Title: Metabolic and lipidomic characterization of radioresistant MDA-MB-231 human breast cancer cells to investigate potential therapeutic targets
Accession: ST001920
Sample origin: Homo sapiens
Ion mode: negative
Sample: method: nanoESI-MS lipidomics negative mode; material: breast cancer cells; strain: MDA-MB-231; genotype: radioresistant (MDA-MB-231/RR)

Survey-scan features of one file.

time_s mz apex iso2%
16 595.8 4.1e3 -
16 764.7 3.4e3 -
16 510.9 3.1e3 -
16 722.3 2.7e3 -
16 863.7 4.6e3 -
16 556.4 4.2e3 -
16 888.6 4.0e3 -
16 626.2 3.1e3 -
17 612.1 6.7e3 -
17 613.0 5.6e3 -
17 790.5 5.1e3 -
17 593.3 4.2e3 -
17 865.6 3.9e3 -
17 1042.4 3.3e3 -
17 862.7 3.3e3 -
17 600.2 4.5e3 -
17 598.1 4.2e3 -
17 834.1 4.2e3 -
17 722.6 4.0e3 -
17 1063.6 3.7e3 -
17 606.2 5.5e3 -
17 887.9 5.2e3 -
17 581.9 4.8e3 -
17 534.1 4.8e3 -
17 577.1 3.4e3 -
17 864.6 3.4e3 -
17 591.2 3.4e3 -
17 1053.8 2.6e3 -
17 784.8 5.2e3 -
17 809.0 5.2e3 -
17 598.2 4.8e3 -
17 1038.3 3.2e3 -
17 1087.5 2.6e3 -
17 535.9 6.8e3 -
17 748.6 6.1e3 -
17 599.7 4.5e3 -
17 512.0 3.1e3 -
17 507.2 2.8e3 -
17 771.5 2.7e3 -
17 580.4 5.1e3 -
17 835.5 5.1e3 -
17 551.1 4.8e3 -
17 634.1 3.4e3 -
17 1041.6 3.0e3 -
17 600.6 3.0e3 -
17 830.9 2.7e3 -
17 887.7 6.4e3 -
17 818.6 5.8e3 -
17 576.0 4.9e3 -
17 510.2 3.3e3 -
17 742.6 2.9e3 -
17 820.5 2.8e3 -
17 1029.4 2.8e3 -
17 859.7 2.7e3 -
17 821.5 2.6e3 -
17 716.6 3.0e3 -
17 626.6 2.9e3 -
17 635.3 2.8e3 -
18 578.1 6.8e3 -
18 616.6 4.8e3 -
18 759.2 4.4e3 -
18 1014.6 3.4e3 -
18 590.8 3.1e3 -
18 639.1 2.9e3 -
18 1088.1 2.7e3 -
18 785.1 6.3e3 -
18 775.6 4.3e3 -
18 618.3 2.7e3 -
18 748.6 7.1e3 -
18 863.6 5.9e3 -
18 774.5 5.2e3 -
18 567.8 5.1e3 -
18 578.5 4.6e3 -
18 783.7 4.1e3 -
18 766.6 4.0e3 -
18 886.9 3.8e3 -
18 772.4 2.8e3 -
18 624.1 2.7e3 -
18 538.1 6.0e3 -
18 540.3 3.9e3 -
18 593.6 3.9e3 -
18 816.5 2.9e3 -
18 1058.7 2.8e3 -
18 865.5 2.8e3 -
18 1038.6 2.7e3 -
18 764.4 2.7e3 -
18 1036.1 2.6e3 -
18 719.7 5.1e3 -
18 581.9 5.0e3 -
18 832.9 3.6e3 -
18 642.1 3.6e3 -
18 831.3 3.3e3 -
18 751.5 2.9e3 -
18 641.0 2.9e3 -
18 1011.8 2.7e3 -
18 1061.7 2.6e3 -
18 840.5 2.6e3 -
18 609.7 6.5e3 -
18 556.7 4.6e3 -
18 1066.6 3.8e3 -
18 1013.5 2.8e3 -
18 719.4 2.8e3 -
18 1088.9 2.7e3 -
18 722.3 2.8e3 -
18 607.7 5.1e3 -
18 550.2 4.3e3 -
18 863.9 4.2e3 -
18 641.3 2.9e3 -
18 569.4 2.8e3 -
18 842.3 2.8e3 -
18 1059.1 2.7e3 -
19 578.1 6.2e3 -
19 806.9 5.7e3 -
19 722.6 3.8e3 -
19 552.5 3.2e3 -
19 746.5 3.2e3 -
19 630.2 4.0e3 -
19 721.6 3.8e3 -
19 762.4 3.7e3 -
19 861.6 3.6e3 -
19 510.7 3.4e3 -
19 605.0 3.2e3 -
19 804.5 3.0e3 -
19 693.5 2.8e3 -
19 628.2 2.8e3 -
19 767.6 2.7e3 -
19 841.5 2.6e3 -
19 613.8 4.3e3 -
19 606.2 3.5e3 -
19 640.2 3.1e3 -
19 1060.6 2.9e3 -
19 590.7 2.7e3 -
19 1069.4 2.6e3 -
19 758.2 5.4e3 -
19 632.1 4.6e3 -
19 749.6 4.6e3 -
19 783.8 4.5e3 -
19 809.7 4.3e3 -
19 534.1 4.0e3 -
19 1036.6 3.1e3 -
19 593.6 7.0e3 -
19 761.2 6.1e3 -
19 576.2 4.9e3 -
19 750.6 3.8e3 -
19 606.3 6.1e3 -
19 633.1 4.7e3 -
19 551.2 4.1e3 -
19 749.8 3.5e3 -
19 764.6 3.4e3 -
19 1059.5 3.4e3 -
19 762.8 3.1e3 -
19 590.1 5.5e3 -
19 1072.4 2.6e3 -
19 560.0 4.8e3 -
19 836.6 4.0e3 -
19 626.2 3.9e3 -
19 776.6 3.5e3 -
19 1090.0 3.0e3 -
19 1085.7 2.9e3 -
19 716.6 2.8e3 -
19 1091.5 2.6e3 -
20 568.1 5.9e3 -
20 567.1 5.1e3 -
20 1012.6 3.4e3 -
20 844.5 3.2e3 -
20 507.1 2.8e3 -
20 774.8 2.7e3 -
20 772.6 2.6e3 -
20 581.1 3.6e3 -
20 658.3 2.6e3 -
20 511.0 5.0e3 -
20 549.0 4.0e3 -
20 552.1 4.0e3 -
20 832.4 3.7e3 -
20 635.3 3.3e3 -
20 1062.6 2.9e3 -
20 792.5 2.8e3 -
20 538.1 6.7e3 -
20 785.2 6.5e3 -
20 612.8 5.0e3 -
20 766.6 3.7e3 -
20 512.2 3.5e3 -
20 1064.7 3.5e3 -
20 617.4 3.2e3 -
20 1057.8 2.8e3 -
20 867.6 2.7e3 -
20 1069.7 2.6e3 -
20 762.2 4.2e3 -
20 508.7 3.9e3 -
20 773.7 3.8e3 -
20 1061.2 3.3e3 -
20 807.4 7.3e3 -
20 509.1 7.1e3 -
20 745.6 3.5e3 -
20 1037.5 3.5e3 -
20 618.3 2.8e3 -
20 838.5 2.7e3 -
20 614.3 5.0e3 -
20 1065.7 3.5e3 -
20 866.6 3.3e3 -
